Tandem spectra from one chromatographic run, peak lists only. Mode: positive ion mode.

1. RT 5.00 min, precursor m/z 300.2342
M/Z	300.231	298.217	184.075	159.066	172.075	185.083	160.073	173.080	186.088	198.089	168.081	158.061	130.067
RelativeIntensity	100	61	29	28	22	14	5	5	4	3	2	2	2

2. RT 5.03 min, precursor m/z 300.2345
M/Z	300.232	298.217	159.068	184.076	172.075	185.082	186.088	160.073	173.081	168.083	198.091	158.063	183.074	214.120	170.059	187.095	199.095	200.105
RelativeIntensity	100	49	36	24	17	12	4	4	3	2	2	2	1	1	1	1	1	1

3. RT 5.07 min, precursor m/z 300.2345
M/Z	300.233	298.216	159.067	184.077	172.075	185.081	186.090	160.070	173.079	168.085	169.085	187.092	198.096	228.139	199.097	188.072
RelativeIntensity	100	56	31	22	13	12	7	4	2	2	2	2	2	2	1	1

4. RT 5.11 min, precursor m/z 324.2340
M/Z	324.232	198.090	184.074	159.071	172.078	199.096	185.082	178.029	200.099	186.096	190.027	191.100	296.204	130.040	183.063	173.087	202.100	226.125
RelativeIntensity	100	59	55	36	31	21	20	17	12	11	10	10	10	8	8	8	8	7

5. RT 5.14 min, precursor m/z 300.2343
M/Z	300.234	298.218	159.068	184.077	172.076	185.082	186.089	173.082	160.071	168.080	198.093	187.094
RelativeIntensity	100	50	27	19	15	11	5	4	3	2	2	2

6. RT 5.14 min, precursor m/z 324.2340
M/Z	324.231	172.077	198.091	184.074	159.069	186.095	160.073	173.084	210.088	224.107	183.067	225.116	199.097	211.099	168.081	185.080	165.000	182.098
RelativeIntensity	100	53	49	42	38	13	9	8	8	6	6	5	5	5	4	4	4	4

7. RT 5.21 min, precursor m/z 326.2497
M/Z	326.248	324.234	172.075	184.074	159.070	198.093	185.084	173.083	199.098	160.075	225.113	183.069	186.092	214.118	175.080	189.886	217.195	213.116
RelativeIntensity	100	48	48	16	16	16	12	11	9	7	6	5	4	4	4	3	3	3

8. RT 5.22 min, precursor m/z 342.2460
M/Z	342.243	158.059	340.226	159.071	175.061	198.095	172.077	197.084	185.080	186.081	184.070	324.238	196.077	325.235	326.250	173.075	189.012	200.096
RelativeIntensity	100	31	28	24	20	18	16	14	13	13	11	9	9	9	8	7	7	7

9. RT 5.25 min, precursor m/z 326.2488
M/Z	326.246	172.073	324.232	184.076	159.068	198.094	173.077	199.098	185.082	186.088	160.076	168.076	224.102	130.062	190.026	210.087	146.032	177.050
RelativeIntensity	100	73	66	37	31	28	15	13	13	9	8	6	5	4	4	4	4	3

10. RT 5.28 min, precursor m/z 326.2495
M/Z	326.249	324.232	172.076	184.077	198.094	159.068	185.084	199.096	160.074	173.081	183.068	186.089	224.109	210.093	200.106	158.060	226.117	187.094
RelativeIntensity	100	41	26	15	14	11	9	9	7	5	5	3	2	2	2	2	2	2

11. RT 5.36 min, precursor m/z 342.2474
M/Z	159.067	162.057	324.228	172.079	242.155	241.230	200.073	158.058	187.102	130.069	227.121	325.234	186.101	184.072	188.076	227.054	172.986	211.095
RelativeIntensity	100	85	73	67	51	49	42	41	41	39	38	38	37	35	33	33	30	29

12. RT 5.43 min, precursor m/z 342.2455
M/Z	159.073	184.073	238.145	242.116	186.087	269.173	175.062	240.235	172.077	340.248	174.052	212.108	254.153	188.068	185.086	324.255
RelativeIntensity	100	76	48	38	37	35	34	34	32	32	29	27	27	25	22	21

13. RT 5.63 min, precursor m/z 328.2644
M/Z	328.264	326.247	184.073	172.076	326.382	159.070	185.088	270.178	242.145	203.057	188.072	160.067	169.085	173.089	216.107	255.139	167.003	144.063
RelativeIntensity	100	30	19	19	18	13	8	8	6	5	5	5	5	5	5	5	4	4

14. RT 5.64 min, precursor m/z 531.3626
M/Z	181.159	153.125	163.148	199.168	111.116	135.116	137.132	161.134	171.136	179.147	95.086	155.145	121.099	157.129	79.052	139.111	292.201	154.133
RelativeIntensity	100	87	80	55	42	32	30	25	24	20	20	17	14	13	12	12	12	11

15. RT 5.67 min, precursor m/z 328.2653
M/Z	328.262	326.246	326.374	184.072	159.068	185.080	172.074	240.117	228.093	191.038	186.220	203.061	273.140	168.084	187.225	160.085	190.035	237.114
RelativeIntensity	100	71	65	62	37	22	19	12	10	9	9	8	8	8	8	8	8	8

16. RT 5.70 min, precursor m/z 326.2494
M/Z	172.070	185.088	159.063	184.074	190.032	186.085	263.070	270.188	191.029	168.075	228.131	273.134	160.075	298.114
RelativeIntensity	100	85	78	47	47	32	25	24	23	22	22	22	21	18

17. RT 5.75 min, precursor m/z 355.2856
M/Z	186.088	355.284	172.079	233.038	310.218	156.044	158.049	184.072	200.111	199.048	257.169	144.139	160.067	352.259
RelativeIntensity	100	72	61	57	49	39	38	38	36	31	31	29	26	26

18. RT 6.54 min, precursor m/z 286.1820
M/Z	284.293	186.054	175.059	188.071	202.083	147.066	176.070	174.060	144.078	189.068	270.188	215.087	230.113	135.059	204.098	93.070	184.072	88.079
RelativeIntensity	100	86	62	38	21	19	16	15	13	11	11	11	11	10	10	10	9	8

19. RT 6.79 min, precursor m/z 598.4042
M/Z	596.295	311.287	356.351	596.594	311.095	343.121	428.312	457.305	581.435	498.299	545.358	464.324	497.240
RelativeIntensity	100	21	13	13	13	9	9	9	8	8	8	7	7

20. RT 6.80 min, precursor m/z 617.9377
M/Z	175.088	262.171	166.090	393.197	577.308	232.125	283.175	582.911	177.119	465.267	421.245	427.304	543.246	616.371	419.229	238.824	377.223	402.272
RelativeIntensity	100	90	86	86	81	76	69	69	67	64	57	57	55	55	52	48	48	48

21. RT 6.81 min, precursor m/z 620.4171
M/Z	620.412	144.071	419.232	568.719	199.097	463.254	579.332	265.152	333.178	184.886	322.886	337.255	177.118	188.098	133.081	618.417	543.255
RelativeIntensity	100	13	12	11	9	9	9	9	9	8	8	8	8	8	6	6	4

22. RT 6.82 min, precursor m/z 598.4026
M/Z	598.405	596.301	595.360	145.082	333.194	463.240	112.045	287.190	324.158	419.219	377.210	413.277	596.501	351.196	133.088
RelativeIntensity	100	29	12	9	9	9	8	8	8	8	8	7	7	6	6

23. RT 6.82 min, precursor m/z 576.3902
M/Z	576.387	116.018	175.088	124.120	188.107	177.118	445.199	98.105	144.078	279.977	377.207	487.206	507.273	331.173	312.953	277.137	488.191	537.298
RelativeIntensity	100	12	9	9	9	8	8	7	7	7	7	7	6	6	6	5	5	5

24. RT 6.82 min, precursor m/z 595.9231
M/Z	311.298	166.098	144.071	513.378	464.242	514.390	334.195	377.210	178.120	561.310	374.356	421.232	500.378	533.383	375.195	188.107	199.094
RelativeIntensity	100	80	74	68	54	54	50	50	48	48	46	44	44	44	42	40	38

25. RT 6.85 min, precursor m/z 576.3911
M/Z	311.298	188.107	573.387	431.153	377.211	487.192	199.103	231.029	445.208	537.395	144.078	289.159	538.326	261.109	273.120	361.120	116.013	124.085
RelativeIntensity	100	97	89	84	81	78	76	76	76	76	73	73	68	65	62	62	59	59

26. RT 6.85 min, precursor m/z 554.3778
M/Z	554.372	551.633	298.346	550.631	552.634	551.401	552.403	239.126	295.123	421.232	199.098	379.268	197.147	144.094	377.211	314.274	215.087	73.029
RelativeIntensity	100	24	20	12	11	10	7	7	6	6	5	5	5	5	5	5	5	4

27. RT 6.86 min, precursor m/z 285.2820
M/Z	186.054	175.063	200.066	201.083	188.069	147.065	174.063	146.057	198.110	176.066	187.056	189.070	202.076	214.069	253.919	143.070	162.049	158.066
RelativeIntensity	100	32	27	23	16	14	14	13	7	7	6	6	6	6	6	6	6	5

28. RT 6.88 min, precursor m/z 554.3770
M/Z	551.630	550.631	552.634	144.078	298.335	153.089	286.186	335.163	399.274	536.435	394.221	274.132	288.192	305.155	417.212	535.446	270.189	277.147
RelativeIntensity	100	72	37	28	21	19	18	18	17	17	15	15	15	14	14	14	14	14

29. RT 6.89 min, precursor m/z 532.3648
M/Z	532.358	408.149	89.063	213.110	529.418	486.334	530.494	525.280	286.197	403.654	460.282	430.280	481.259	181.093	331.173	133.081	156.946	260.163
RelativeIntensity	100	11	10	10	10	10	10	9	9	9	9	8	8	8	8	7	7	7

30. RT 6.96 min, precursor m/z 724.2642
M/Z	683.234	685.233	684.237	686.243	667.215	668.205	361.041	359.053	685.439	669.200	399.089	721.362	493.149	627.259	351.047	433.110	687.212	416.117
RelativeIntensity	100	64	53	11	10	9	8	7	6	6	5	5	4	4	4	4	4	3

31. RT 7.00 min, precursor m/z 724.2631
M/Z	683.236	684.240	685.233	667.197	686.240	669.197	399.076	417.106	359.044	668.205	333.035	721.355	433.120	241.195	383.066	401.083	360.043	415.119
RelativeIntensity	100	41	27	11	11	10	7	7	6	6	6	6	6	6	5	5	4	4

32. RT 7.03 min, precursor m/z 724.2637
M/Z	683.233	685.231	684.234	667.192	686.232	359.047	669.201	415.102	381.060	627.172	399.080	361.052	549.227	236.953	550.236	628.181	331.045	333.035
RelativeIntensity	100	38	28	18	12	10	8	8	6	6	5	4	3	3	3	3	3	3

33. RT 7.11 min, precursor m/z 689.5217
M/Z	689.516	549.506	385.362	550.494	280.268	139.103	607.510	260.162	480.308	268.170	467.337	551.507	286.186	477.338	422.318
RelativeIntensity	100	11	9	8	8	7	6	6	6	5	5	5	5	5	5

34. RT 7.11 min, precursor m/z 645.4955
M/Z	645.488	308.168	643.306	286.172	335.151	153.097	312.333	642.417	323.275	643.471	255.231	256.260	495.456	309.187	611.507	283.260	389.200	260.162
RelativeIntensity	100	7	7	7	6	6	6	6	5	5	4	4	4	4	4	3	3	3

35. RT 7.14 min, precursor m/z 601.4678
M/Z	601.466	260.161	437.836	599.410	268.264	288.195	197.120	261.167	133.088	169.127	595.070	403.706	598.386	287.190	597.514	556.474
RelativeIntensity	100	10	5	5	5	5	5	5	4	4	3	3	3	3	3	2

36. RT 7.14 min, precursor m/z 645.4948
M/Z	645.497	188.160	477.199	365.213	471.106	272.204	268.264	389.339	603.480	542.074	642.580	434.375	643.296
RelativeIntensity	100	15	13	12	12	11	9	9	8	7	7	7	5

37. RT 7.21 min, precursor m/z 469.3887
M/Z	469.385	467.412	113.127	172.120	82.941	432.278	466.345	429.315	452.425	427.301	207.031	191.152	203.134	270.242	173.121
RelativeIntensity	100	13	11	11	11	11	10	10	9	8	7	7	7	7	4

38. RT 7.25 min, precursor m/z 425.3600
M/Z	423.323	407.287	408.296	425.362	351.226	338.220	86.093	393.281	391.273	362.199	422.363	242.275	208.170	392.332
RelativeIntensity	100	14	7	7	5	5	5	5	4	4	4	4	3	3

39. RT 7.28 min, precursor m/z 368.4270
M/Z	368.425	284.299	285.293	366.385	159.158	323.162	270.179	287.331
RelativeIntensity	100	10	6	5	4	4	3	3

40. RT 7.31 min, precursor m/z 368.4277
M/Z	368.425	284.298	199.967	285.297	102.084	171.105	323.276	348.325
RelativeIntensity	100	26	4	3	3	3	2	2

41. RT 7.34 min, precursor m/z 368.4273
M/Z	284.297	285.297	366.370	158.154	85.105	266.295	144.101	69.070	200.156	268.260	252.044	366.164	268.076	286.300	282.943
RelativeIntensity	100	32	31	8	8	7	7	7	6	6	6	5	5	4	4

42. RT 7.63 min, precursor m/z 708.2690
M/Z	667.235	669.229	668.235	651.206	333.056	383.089	670.224	315.057	299.025	653.197	317.038	671.211	652.204	433.119	415.104	399.080	654.205	668.746
RelativeIntensity	100	38	29	11	8	7	7	6	6	6	5	5	5	4	4	4	3	3

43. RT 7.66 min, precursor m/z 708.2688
M/Z	667.240	669.233	668.240	651.208	383.081	433.121	299.025	652.219	670.239	317.036	415.108	685.247	385.083	405.009	671.201	635.174	417.104	301.024
RelativeIntensity	100	44	28	18	13	11	10	7	7	7	6	5	5	5	4	4	4	3

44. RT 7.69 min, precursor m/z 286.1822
M/Z	186.054	175.064	146.064	159.069	188.067	189.072	201.077	240.231	214.083	176.064	200.103	187.056	216.092	148.061	284.130	202.091	166.065	174.051
RelativeIntensity	100	68	25	21	20	15	15	13	10	9	9	8	8	8	8	7	7	6

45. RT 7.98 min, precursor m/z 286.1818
M/Z	286.184	186.057	175.059	189.078	187.059	284.302	162.057	174.056	159.074	200.069	201.080	185.088	188.072	214.125	134.061	202.090	177.067	176.084
RelativeIntensity	100	42	32	20	19	17	15	15	15	15	15	13	11	10	8	8	8	7

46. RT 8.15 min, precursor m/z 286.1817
M/Z	175.064	186.052	188.067	147.068	176.076	274.162	156.044	159.068	200.065	284.237	146.068	268.253	214.078	174.052	284.328	189.083	187.998
RelativeIntensity	100	53	33	29	20	15	15	14	13	13	11	11	10	9	9	9	7

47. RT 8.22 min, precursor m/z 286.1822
M/Z	286.179	186.054	175.066	188.070	202.093	200.071	199.066	173.078	213.183	172.065	284.157	174.057	187.050	189.069	170.064	185.128	271.131	272.197
RelativeIntensity	100	61	36	15	12	11	10	9	8	8	8	8	7	6	5	5	5	4

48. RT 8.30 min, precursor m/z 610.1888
M/Z	355.067	239.094	299.064	149.047	281.050	356.066	221.089	287.004	285.012	357.069	147.063	267.005	418.998	286.008	327.955	326.970	425.020	300.046
RelativeIntensity	100	49	47	39	32	32	24	21	21	16	15	14	14	13	11	10	10	10

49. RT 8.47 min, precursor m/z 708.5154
M/Z	551.323	607.391	495.262	439.199	663.448	608.394	552.332	496.266	383.135	440.203	553.332	664.459	226.953	698.803	609.395	251.137	441.202	212.096
RelativeIntensity	100	96	96	83	59	54	44	38	20	19	16	16	10	8	8	6	6	6

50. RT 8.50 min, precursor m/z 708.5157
M/Z	607.389	495.265	551.327	663.448	439.200	608.398	383.135	496.280	664.448	552.326	440.206	553.341	623.289	665.463	609.401	322.187	549.423	502.147
RelativeIntensity	100	98	82	63	46	29	26	20	18	14	14	7	7	6	5	5	4	4

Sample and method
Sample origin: Pseudomonas aeruginosa
Mass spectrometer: microTOF LC
Strain: PA14
Genotype: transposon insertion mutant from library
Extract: ethyl acetate/methanol
Data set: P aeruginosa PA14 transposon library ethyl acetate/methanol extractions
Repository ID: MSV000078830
